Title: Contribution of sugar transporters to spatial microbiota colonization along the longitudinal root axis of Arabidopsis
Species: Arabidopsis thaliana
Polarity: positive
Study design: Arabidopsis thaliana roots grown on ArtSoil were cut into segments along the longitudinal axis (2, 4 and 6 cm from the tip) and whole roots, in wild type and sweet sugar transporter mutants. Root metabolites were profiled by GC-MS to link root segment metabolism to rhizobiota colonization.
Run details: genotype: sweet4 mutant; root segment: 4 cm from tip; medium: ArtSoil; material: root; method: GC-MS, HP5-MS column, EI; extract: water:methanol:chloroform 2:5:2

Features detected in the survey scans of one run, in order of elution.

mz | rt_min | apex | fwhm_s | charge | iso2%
292.1 | 17.61 | 1.8e3 | 3 | - | -
342.1 | 17.61 | 4.2e3 | 2 | - | -
253.0 | 17.61 | 3.4e3 | 3 | - | -
290.1 | 17.62 | 1.1e4 | 3 | - | -
165.1 | 17.62 | 4.5e3 | 2 | - | -
85.0 | 17.62 | 2.6e3 | 6 | - | -
156.1 | 17.62 | 2.8e3 | 3 | - | -
128.0 | 17.62 | 2.1e3 | 4 | - | -
319.1 | 17.62 | 4.1e3 | 3 | - | -
205.0 | 17.62 | 4.0e3 | 3 | - | -
291.1 | 17.63 | 3.4e3 | 3 | - | -
159.0 | 17.68 | 2.0e3 | 2 | - | -
221.1 | 17.69 | 4.7e3 | 2 | - | -
295.0 | 17.69 | 2.2e3 | 2 | - | -
245.1 | 17.72 | 2.3e3 | 2 | - | -
319.1 | 17.72 | 2.0e3 | 2 | - | -
156.0 | 17.74 | 2.2e3 | 2 | - | -
355.3 | 17.79 | 1.9e3 | 1 | 1 | -
204.1 | 17.79 | 7.4e3 | 3 | - | -
218.1 | 17.82 | 4.3e3 | 3 | - | -
217.1 | 17.82 | 1.4e4 | 3 | - | -
459.1 | 17.82 | 2.3e3 | 2 | 1 | 22
219.1 | 17.82 | 2.1e3 | 4 | - | -
157.0 | 17.83 | 3.3e3 | 2 | - | -
210.9 | 17.83 | 1.9e3 | 2 | - | -
314.1 | 17.83 | 2.4e3 | 3 | - | -
203.0 | 17.83 | 2.1e3 | 4 | - | -
129.0 | 17.83 | 6.0e3 | 3 | - | -
357.1 | 17.83 | 4.9e3 | 2 | 1 | 26
331.1 | 17.83 | 2.2e3 | 2 | - | -
161.0 | 17.83 | 2.2e3 | 2 | - | -
387.1 | 17.84 | 1.2e4 | 2 | 1 | 24
247.1 | 17.84 | 4.9e3 | 2 | 1 | -
160.0 | 17.84 | 4.2e3 | 2 | - | -
471.2 | 17.84 | 1.8e3 | 1 | 1 | -
186.0 | 17.91 | 2.8e3 | 2 | - | -
225.0 | 17.91 | 2.4e3 | 2 | - | -
219.0 | 17.91 | 2.3e3 | 3 | - | -
143.0 | 17.91 | 2.2e3 | 3 | - | -
216.0 | 17.91 | 1.7e3 | 2 | - | -
160.1 | 17.91 | 1.2e4 | 2 | - | -
129.0 | 17.91 | 1.2e4 | 2 | - | -
157.0 | 17.91 | 6.6e3 | 2 | - | -
204.1 | 17.91 | 6.2e3 | 2 | - | -
218.1 | 17.91 | 5.4e3 | 3 | - | -
101.0 | 17.91 | 4.6e3 | 2 | - | -
116.0 | 17.91 | 4.1e3 | 2 | - | -
189.0 | 17.91 | 2.6e3 | 2 | - | -
158.0 | 17.91 | 2.1e3 | 2 | - | -
286.0 | 17.91 | 2.0e3 | 2 | - | -
228.0 | 17.91 | 2.0e3 | 2 | - | -
315.1 | 17.91 | 1.3e4 | 2 | 1 | 18
357.1 | 17.91 | 1.1e4 | 2 | 1 | 18
191.0 | 17.91 | 7.6e3 | 2 | 1 | -
314.1 | 17.91 | 6.3e3 | 2 | - | -
161.0 | 17.91 | 5.4e3 | 2 | - | -
331.1 | 17.91 | 4.8e3 | 2 | - | -
471.2 | 17.91 | 4.8e3 | 2 | 1 | 29
211.0 | 17.91 | 3.1e3 | 2 | - | -
89.0 | 17.91 | 3.0e3 | 3 | - | -
230.0 | 17.91 | 2.8e3 | 2 | - | -
192.9 | 17.91 | 2.7e3 | 3 | 1 | -
231.0 | 17.91 | 2.7e3 | 2 | - | -
203.1 | 17.91 | 2.7e3 | 2 | - | -
205.0 | 17.91 | 2.7e3 | 3 | - | -
376.1 | 17.91 | 2.1e3 | 2 | 1 | 19
332.1 | 17.91 | 2.1e3 | 2 | - | -
243.0 | 17.91 | 2.0e3 | 2 | - | -
244.0 | 17.91 | 1.8e3 | 2 | - | -
305.1 | 17.91 | 1.8e3 | 2 | - | -
283.0 | 17.92 | 2.6e3 | 2 | 1 | -
407.2 | 17.92 | 1.9e3 | 2 | 1 | 20
286.1 | 17.92 | 1.8e3 | 1 | - | -
285.2 | 18.01 | 3.7e3 | 2 | 1 | -
245.1 | 18.01 | 3.6e3 | 2 | - | -
267.2 | 18.01 | 2.3e3 | 2 | - | -
97.0 | 18.01 | 2.1e3 | 11 | - | -
185.1 | 18.01 | 2.0e3 | 2 | - | -
205.1 | 18.02 | 3.4e3 | 3 | - | -
288.0 | 18.02 | 1.8e3 | 2 | 1 | -
417.2 | 18.02 | 4.6e3 | 2 | 1 | 16
305.1 | 18.02 | 2.0e3 | 3 | - | -
210.9 | 18.03 | 1.7e3 | 3 | - | -
315.1 | 18.04 | 3.7e3 | 3 | - | -
157.0 | 18.04 | 2.4e3 | 3 | - | -
389.1 | 18.04 | 2.1e3 | 2 | 1 | -
387.1 | 18.05 | 7.1e3 | 2 | 1 | -
357.1 | 18.05 | 3.1e3 | 2 | 1 | -
299.1 | 18.05 | 9.4e3 | 2 | 1 | 15
247.1 | 18.05 | 3.4e3 | 2 | 1 | -
217.1 | 18.17 | 1.3e4 | 2 | - | -
204.1 | 18.17 | 9.2e3 | 2 | - | -
305.1 | 18.17 | 3.1e3 | 2 | 1 | -
219.1 | 18.17 | 2.9e3 | 2 | - | -
233.0 | 18.17 | 2.0e3 | 2 | - | -
292.1 | 18.18 | 3.2e3 | 2 | - | -
375.1 | 18.18 | 2.4e3 | 2 | 1 | 19
239.1 | 18.20 | 6.8e3 | 2 | 1 | -
128.0 | 18.22 | 1.7e3 | 8 | - | -
156.0 | 18.22 | 2.0e3 | 4 | - | -
